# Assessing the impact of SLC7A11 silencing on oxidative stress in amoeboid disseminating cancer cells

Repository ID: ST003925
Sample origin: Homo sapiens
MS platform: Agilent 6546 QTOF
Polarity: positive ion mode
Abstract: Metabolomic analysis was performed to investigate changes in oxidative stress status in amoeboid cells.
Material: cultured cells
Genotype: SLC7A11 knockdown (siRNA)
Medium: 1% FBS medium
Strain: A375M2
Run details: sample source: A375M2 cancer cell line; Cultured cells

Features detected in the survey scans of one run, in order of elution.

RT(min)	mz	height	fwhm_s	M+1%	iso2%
16.64	286.309	7.3e3	4	-	-
16.66	342.371	2.0e4	5	28	-
16.66	327.118	7.1e3	12	-	-
16.66	169.121	5.1e3	7	-	-
16.68	769.298	1.1e4	8	42	-
16.68	483.396	7.2e3	14	-	-
16.68	109.100	5.2e3	6	-	-
16.69	323.305	6.1e3	4	-	-
16.71	268.273	6.0e3	4	-	-
16.71	447.123	5.5e3	6	-	-
16.73	270.277	1.7e4	6	26	-
16.73	114.091	9.6e3	6	-	-
16.73	341.356	9.0e3	12	-	-
16.73	226.252	7.2e3	5	-	-
16.73	429.076	6.1e3	6	-	-
16.73	266.282	5.0e3	4	-	-
16.74	372.118	2.4e4	6	30	-
16.74	388.092	5.4e3	6	-	-
16.76	348.325	6.9e3	4	-	-
16.76	284.293	5.3e3	5	-	-
16.76	382.340	4.9e3	5	-	-
16.78	569.360	1.2e4	32	45	18
16.78	299.181	1.0e4	6	-	-
16.79	413.264	1.2e4	20	29	-
16.79	519.253	7.5e3	5	-	-
16.79	367.329	6.4e3	16	-	-
16.79	335.218	5.6e3	9	-	-
16.79	245.077	5.6e3	5	-	-
16.81	118.085	6.2e3	37	-	-
16.81	335.099	6.1e3	7	-	-
16.81	149.022	5.3e3	5	-	-
16.83	316.319	2.2e4	5	23	-
16.83	369.345	1.5e4	4	35	-
16.83	445.180	7.7e3	12	36	-
16.83	267.278	6.2e3	5	-	-
16.83	619.196	6.0e3	5	-	-
16.84	282.277	1.9e4	6	-	-
16.84	419.157	1.7e4	5	-	-
16.84	383.181	7.4e3	4	-	-
16.84	300.288	7.1e3	5	-	-
16.84	464.382	6.2e3	15	-	-
16.84	355.330	6.0e3	4	-	-
16.84	350.984	5.4e3	5	-	-
16.86	515.279	2.0e4	23	-	-
16.86	346.308	1.0e4	5	-	-
16.86	272.293	6.6e3	8	-	-
16.88	237.110	2.3e4	7	22	-
16.88	209.116	2.0e4	6	15	-
16.88	228.267	1.1e4	9	-	-
16.88	349.134	7.1e3	7	-	-
16.88	293.069	7.0e3	6	-	-
16.89	383.324	5.8e3	10	-	-
16.91	232.111	1.2e4	7	-	-
16.93	339.873	9.9e3	8	-	-
16.93	340.647	7.2e3	6	-	-
16.93	339.780	7.0e3	7	56	-
16.93	339.919	6.8e3	11	78	-
16.93	339.759	6.7e3	5	63	-
16.93	339.743	6.6e3	8	-	-
16.93	339.969	5.9e3	7	-	-
16.93	240.267	5.8e3	7	-	-
16.93	470.355	5.5e3	4	-	-
16.94	339.622	1.9e4	8	24	-
16.94	341.435	1.7e4	5	-	-
16.94	256.262	1.6e4	9	24	-
16.94	290.282	1.6e4	9	31	-
16.94	342.371	1.6e4	6	25	17
16.94	339.643	1.5e4	9	36	-
16.94	339.665	1.4e4	8	40	-
16.94	339.687	1.2e4	8	36	-
16.94	339.737	1.2e4	7	57	-
16.94	339.829	9.5e3	7	36	-
16.94	310.308	8.7e3	9	-	-
16.94	339.727	8.3e3	7	-	-
16.94	224.236	8.2e3	9	-	-
16.94	339.803	8.2e3	8	34	24
16.94	127.122	7.8e3	8	-	-
16.94	339.719	7.6e3	8	85	-
16.94	339.755	7.6e3	10	56	-
16.94	126.090	7.1e3	8	-	-
16.94	339.701	6.8e3	8	82	-
16.94	339.848	6.7e3	6	82	-
16.94	339.839	6.6e3	8	88	-
16.94	339.767	6.3e3	6	93	-
16.94	340.129	5.9e3	8	-	-
16.94	340.006	5.5e3	6	-	-
16.96	339.577	2.0e4	10	28	-
16.96	339.599	1.5e4	9	33	-
16.96	361.317	1.4e4	7	31	-
16.96	268.298	8.4e3	9	28	-
16.96	252.267	8.3e3	10	-	-
16.96	339.989	6.6e3	9	-	-
16.96	339.708	6.3e3	6	44	-
16.96	340.601	6.2e3	8	33	-
16.96	339.941	5.8e3	8	-	-
16.96	340.011	5.6e3	9	-	-
16.96	339.786	5.4e3	12	-	-
16.98	516.282	6.1e3	24	-	-
16.98	340.031	5.9e3	8	-	-
17.01	369.186	8.9e3	7	-	-
17.04	587.300	7.7e3	12	-	-
17.06	298.309	8.0e3	4	-	-
17.06	316.318	7.6e3	5	-	-
17.06	468.377	6.6e3	6	-	-
17.06	343.329	6.4e3	5	-	-
17.06	277.176	6.1e3	9	-	-
17.06	537.205	5.9e3	5	-	-
17.06	511.249	5.1e3	7	-	-
17.08	449.146	1.6e4	5	22	-
17.08	490.358	1.5e4	5	42	-
17.08	371.324	1.3e4	6	24	-
17.08	365.311	1.2e4	5	35	-
17.08	393.306	7.9e3	6	37	-
17.08	372.309	6.8e3	5	-	-
17.09	786.596	5.4e3	34	-	-
17.11	513.264	1.2e4	11	31	-
17.11	515.354	7.6e3	9	-	-
17.11	539.403	4.8e3	5	-	-
17.14	264.267	5.6e3	6	-	-
17.16	258.277	2.5e4	5	19	-
17.16	380.253	1.2e4	5	24	-
17.16	416.350	6.9e3	7	35	-
17.16	402.235	6.7e3	7	-	-
17.18	456.196	8.1e3	6	35	-
17.18	529.202	5.8e3	6	-	-
17.18	898.316	5.8e3	9	56	-
17.19	319.056	1.9e4	10	17	-
17.19	569.378	5.4e3	11	-	-
17.21	287.084	1.3e4	73	-	-
17.21	311.304	1.2e4	4	-	-
17.21	555.362	6.0e3	17	-	-
17.21	355.366	6.0e3	19	-	-
17.21	782.560	5.2e3	25	57	-
17.23	426.366	1.9e4	8	28	-
17.24	507.196	1.2e4	7	40	-
17.24	423.196	5.6e3	5	-	-
17.26	448.348	1.0e4	8	31	-
17.26	261.144	5.4e3	6	-	-
17.28	256.298	1.1e4	6	-	-
17.28	412.351	1.1e4	5	-	-
17.28	467.190	4.9e3	7	-	-
17.29	867.366	1.7e4	4	49	-
17.29	415.209	1.2e4	6	24	-
17.29	848.534	6.8e3	5	-	-
17.29	951.592	6.7e3	6	91	-
17.29	967.587	6.6e3	6	51	-
17.29	851.392	6.4e3	4	59	-
17.29	344.314	4.9e3	5	-	-
17.33	554.595	8.8e3	71	41	-
17.33	293.293	7.4e3	5	-	-
17.34	475.322	1.2e4	27	29	-
17.34	305.170	7.0e3	9	-	-
17.34	649.629	5.8e3	56	68	-
17.34	371.275	5.4e3	10	-	-
17.36	359.144	2.0e4	6	17	-
17.36	617.245	1.9e4	9	37	12
17.36	391.327	1.3e4	6	24	-
17.36	339.298	9.2e3	5	21	-
17.36	369.346	5.1e3	6	-	-
17.36	375.118	4.9e3	5	-	-
17.38	462.841	5.6e3	78	-	-
17.39	329.134	2.0e4	6	29	-
17.39	242.915	1.1e4	256	-	-
17.39	439.227	6.0e3	6	-	-
17.39	474.413	5.8e3	4	-	-
17.41	327.176	1.0e4	7	-	-
17.41	118.085	7.2e3	11	-	-
17.41	539.402	7.0e3	15	-	-
17.44	409.340	1.5e4	5	28	-
17.44	103.955	1.4e4	292	-	-
17.44	256.298	1.3e4	6	-	-
17.44	627.647	5.0e3	44	-	-
17.44	443.332	4.9e3	44	-	-
17.46	113.059	6.4e3	14	-	-
17.46	251.124	5.9e3	16	-	-
17.48	433.340	1.9e4	6	40	-
17.48	107.085	1.2e4	8	-	-
17.48	393.150	1.2e4	7	23	-
17.48	339.152	9.4e3	7	25	-
17.48	334.308	6.5e3	4	-	-
17.48	455.325	5.9e3	5	-	-
17.48	353.341	5.4e3	48	-	-
17.49	241.142	2.1e4	6	19	-
17.49	269.137	2.0e4	6	15	-
17.49	135.080	1.7e4	6	13	-
17.49	163.074	1.4e4	5	-	-
17.49	181.121	1.0e4	6	-	-
17.49	209.116	1.0e4	6	-	-
17.49	429.185	8.5e3	45	-	-
17.49	331.167	6.3e3	6	-	-
17.49	295.188	6.3e3	7	-	-
17.49	167.105	6.2e3	6	-	-
17.49	547.342	5.4e3	15	-	-
17.49	367.163	4.8e3	6	-	-
17.51	104.106	8.7e3	10	-	-
17.51	195.100	6.3e3	6	-	-
17.51	335.100	5.3e3	13	-	-
17.53	468.306	2.2e4	7	28	-
17.53	490.287	2.0e4	7	27	-
17.53	529.354	1.3e4	10	34	-
